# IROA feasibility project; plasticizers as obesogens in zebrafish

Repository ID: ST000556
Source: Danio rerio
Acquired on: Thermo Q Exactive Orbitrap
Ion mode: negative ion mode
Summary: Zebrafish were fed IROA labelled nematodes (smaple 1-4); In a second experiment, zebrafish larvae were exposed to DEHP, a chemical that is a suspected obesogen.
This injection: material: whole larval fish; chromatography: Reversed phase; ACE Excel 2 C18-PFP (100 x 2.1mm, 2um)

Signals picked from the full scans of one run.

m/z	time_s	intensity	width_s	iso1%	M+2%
319.130	600	1.2e5	4	-	-
92.007	600	9.6e4	29	-	-
96.960	600	6.0e4	1	-	-
93.007	600	4.7e4	9	-	-
246.097	600	1.8e4	2	-	-
599.200	600	7.2e4	2	-	-
254.114	601	6.3e4	1	-	-
134.061	601	4.6e4	2	-	-
400.078	601	6.3e4	3	-	-
98.995	601	4.9e4	1	-	-
280.604	601	1.0e5	1	-	-
279.626	601	8.4e4	1	-	-
364.080	601	2.6e4	2	-	-
318.091	601	1.5e5	2	13	-
88.988	601	1.1e5	5	-	-
326.125	601	8.4e4	3	-	-
646.203	601	4.9e4	2	-	-
162.839	601	4.2e4	5	-	-
651.216	601	7.1e4	3	-	-
417.096	601	5.4e4	2	-	-
405.991	601	3.5e4	2	-	-
85.004	602	8.1e4	62	-	-
173.118	602	7.0e4	3	-	-
320.133	602	2.8e4	3	-	-
484.081	602	4.3e4	2	-	-
444.158	602	3.1e4	1	-	-
719.205	602	2.0e4	1	-	-
406.065	602	2.7e4	1	-	-
78.958	603	1.9e4	1	-	-
171.103	603	8.3e4	3	10	-
209.036	603	5.9e4	4	-	-
243.160	603	3.2e4	2	-	-
89.024	603	3.2e4	50	-	-
226.027	603	3.2e4	3	-	-
211.097	603	2.9e4	3	-	-
112.979	603	2.3e4	3	-	-
277.024	603	2.1e4	2	-	-
260.113	603	6.0e4	2	14	-
84.990	603	2.0e4	28	-	-
186.041	604	5.9e4	2	-	-
